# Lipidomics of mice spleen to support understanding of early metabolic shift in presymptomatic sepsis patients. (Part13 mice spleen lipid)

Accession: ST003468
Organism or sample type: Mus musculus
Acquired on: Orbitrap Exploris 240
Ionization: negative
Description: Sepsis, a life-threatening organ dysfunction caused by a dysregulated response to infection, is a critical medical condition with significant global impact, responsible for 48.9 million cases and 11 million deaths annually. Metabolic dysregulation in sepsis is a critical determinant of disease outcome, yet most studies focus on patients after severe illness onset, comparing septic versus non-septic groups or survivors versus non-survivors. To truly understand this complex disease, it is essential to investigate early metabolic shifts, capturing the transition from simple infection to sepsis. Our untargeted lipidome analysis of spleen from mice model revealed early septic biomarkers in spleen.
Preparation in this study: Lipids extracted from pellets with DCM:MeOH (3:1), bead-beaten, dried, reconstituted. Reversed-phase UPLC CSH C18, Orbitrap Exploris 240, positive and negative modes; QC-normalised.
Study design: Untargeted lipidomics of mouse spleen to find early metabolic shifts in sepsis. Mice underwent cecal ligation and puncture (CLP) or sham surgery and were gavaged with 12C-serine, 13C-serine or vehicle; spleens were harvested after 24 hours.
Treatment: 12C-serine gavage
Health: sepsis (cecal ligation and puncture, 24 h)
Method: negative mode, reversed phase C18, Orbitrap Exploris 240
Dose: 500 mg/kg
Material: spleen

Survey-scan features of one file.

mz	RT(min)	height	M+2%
962.292	2.04	1.3e5	-
953.263	2.04	1.3e5	-
709.019	2.04	1.1e5	-
707.016	2.04	9.6e4	-
474.192	2.05	3.3e5	-
488.074	2.05	2.2e5	-
429.266	2.05	9.8e4	-
708.021	2.05	9.6e4	-
464.163	2.06	4.2e5	40
445.239	2.06	3.6e5	-
455.138	2.06	3.3e5	-
523.062	2.06	2.2e5	24
417.244	2.06	1.2e5	-
252.997	2.07	9.6e4	-
210.950	2.10	7.0e5	-
221.842	2.10	3.8e5	-
341.049	2.10	2.5e5	-
219.845	2.11	6.1e5	-
205.840	2.11	2.8e5	-
207.837	2.11	2.7e5	-
577.084	2.11	2.6e5	27
255.822	2.11	1.7e5	-
596.009	2.11	1.3e5	67
204.974	2.11	1.1e5	-
209.834	2.11	1.0e5	-
215.868	2.12	2.4e5	-
217.866	2.12	1.4e5	-
502.137	2.12	1.3e5	-
261.892	2.12	1.2e5	-
229.874	2.12	1.1e5	-
229.921	2.12	1.1e5	-
513.117	2.13	1.9e5	-
515.114	2.13	1.3e5	-
494.105	2.14	5.5e5	-
458.128	2.14	4.5e5	-
452.139	2.14	2.7e5	-
477.141	2.14	2.5e5	-
671.099	2.14	2.1e5	50
523.061	2.14	1.7e5	-
517.241	2.14	1.5e5	-
239.949	2.14	1.5e5	-
488.116	2.14	1.0e5	-
489.246	2.14	1.0e5	-
371.066	2.15	4.3e5	17
249.978	2.15	4.0e5	-
595.101	2.15	3.2e5	38
207.976	2.15	1.8e5	-
231.932	2.15	1.7e5	-
225.897	2.15	1.7e5	-
352.854	2.15	1.6e5	-
361.889	2.15	1.2e5	-
459.291	2.15	1.1e5	-
509.119	2.15	9.7e4	-
486.192	2.15	9.4e4	-
474.192	2.16	7.5e5	-
417.244	2.16	6.2e5	12
265.148	2.16	4.4e5	-
604.150	2.16	4.2e5	-
277.184	2.16	4.1e5	-
429.266	2.16	2.9e5	-
542.179	2.16	2.4e5	-
305.216	2.16	2.1e5	-
734.107	2.16	1.4e5	-
802.095	2.16	1.2e5	-
803.508	2.16	1.1e5	-
337.205	2.16	1.0e5	-
353.200	2.16	9.9e4	-
441.301	2.16	9.6e4	-
688.111	2.16	9.6e4	-
339.200	2.17	7.0e5	-
297.153	2.17	6.7e5	8
752.510	2.17	5.1e5	14
735.520	2.17	4.0e5	-
429.195	2.17	3.5e5	-
672.137	2.17	3.5e5	-
291.200	2.17	3.1e5	-
683.504	2.17	3.0e5	-
365.246	2.17	2.8e5	27
309.174	2.17	2.3e5	-
248.900	2.17	2.2e5	-
293.179	2.17	2.2e5	-
1358.055	2.17	1.8e5	-
320.886	2.17	1.7e5	-
513.226	2.17	1.7e5	-
575.197	2.17	1.7e5	-
787.426	2.17	1.7e5	23
740.124	2.17	1.6e5	-
643.184	2.17	1.4e5	-
343.994	2.17	1.3e5	-
586.820	2.17	1.3e5	-
784.426	2.17	1.2e5	-
751.514	2.17	1.2e5	-
785.427	2.17	1.2e5	-
724.459	2.17	1.1e5	-
997.810	2.17	1.1e5	-
949.437	2.17	1.1e5	-
378.858	2.17	1.1e5	-
248.960	2.17	1.1e5	-
1011.406	2.17	1.1e5	-
734.522	2.17	1.0e5	-
725.493	2.17	1.0e5	-
322.887	2.17	1.0e5	-
943.420	2.17	9.3e4	-
570.846	2.18	2.2e5	-
375.275	2.18	1.2e5	-
427.287	2.18	1.1e5	-
446.845	2.20	9.3e4	-
495.221	2.21	3.6e5	-
801.399	2.21	3.1e5	101
805.395	2.21	2.5e5	38
377.273	2.21	9.5e4	-
458.128	2.22	3.3e5	-
439.097	2.22	1.1e5	-
465.207	2.23	2.4e5	-
452.139	2.23	2.4e5	-
432.161	2.23	1.6e5	-
525.078	2.23	1.1e5	-
859.346	2.23	9.4e4	-
494.160	2.23	9.4e4	-
299.026	2.24	7.4e5	10
557.059	2.24	6.9e5	57
494.105	2.24	6.7e5	12
635.075	2.24	6.6e5	20
507.121	2.24	3.4e5	-
584.078	2.24	2.0e5	33
477.141	2.24	1.8e5	46
474.103	2.24	1.7e5	71
513.117	2.24	1.6e5	79
515.189	2.24	1.3e5	-
488.116	2.24	1.3e5	-
561.054	2.24	1.3e5	-
717.104	2.24	1.2e5	48
489.246	2.24	1.0e5	-
464.074	2.25	2.7e5	98
666.005	2.25	1.7e5	39
517.240	2.25	1.5e5	-
468.068	2.25	1.0e5	-
493.242	2.26	3.7e5	-
637.048	2.26	2.9e5	47
655.976	2.26	2.6e5	73
709.074	2.26	1.3e5	30
708.076	2.26	1.1e5	-
645.948	2.26	1.1e5	101
256.955	2.27	6.1e5	-
447.064	2.27	4.5e5	24
785.092	2.27	3.6e5	-
299.002	2.27	2.4e5	-
707.076	2.27	1.5e5	-
734.095	2.27	1.5e5	41
816.021	2.27	1.2e5	48
210.950	2.28	7.0e5	-
787.067	2.28	2.1e5	56
805.993	2.28	2.0e5	80
682.035	2.28	1.4e5	-
683.059	2.28	1.0e5	-
653.080	2.29	4.1e5	37
672.005	2.29	3.1e5	66
257.819	2.29	1.6e5	-
502.137	2.29	1.4e5	58
229.874	2.29	1.4e5	-
261.892	2.29	1.3e5	-
229.921	2.29	1.0e5	-
255.822	2.31	1.6e5	-
663.974	2.31	1.1e5	-
204.974	2.31	1.1e5	-
228.960	2.31	9.8e4	-
627.068	2.34	4.1e5	-
464.314	2.34	3.6e5	-
645.072	2.34	2.9e5	-
583.986	2.35	6.3e5	-
623.955	2.35	4.2e5	-
619.016	2.35	4.2e5	37
591.137	2.35	3.7e5	-
621.957	2.35	3.2e5	-
628.067	2.35	3.1e5	-
592.138	2.35	2.4e5	-
610.061	2.35	2.1e5	-
625.952	2.35	1.7e5	-
613.001	2.35	1.5e5	-
456.862	2.35	1.5e5	-
633.000	2.35	1.0e5	-
594.014	2.36	6.1e5	-
533.118	2.36	5.0e5	34
645.992	2.36	4.3e5	78
551.010	2.36	3.8e5	-
593.097	2.36	3.7e5	-
1014.126	2.36	2.6e5	-
544.039	2.36	2.6e5	-
1012.129	2.36	2.5e5	-
882.278	2.36	1.9e5	-
553.008	2.36	1.7e5	-
604.043	2.36	1.7e5	-
227.492	2.36	1.5e5	-
378.918	2.36	1.3e5	-
602.001	2.36	1.2e5	-
629.988	2.36	1.1e5	-
203.074	2.37	3.9e5	-
201.071	2.37	2.8e5	-
417.071	2.37	2.8e5	-
656.020	2.37	2.5e5	-
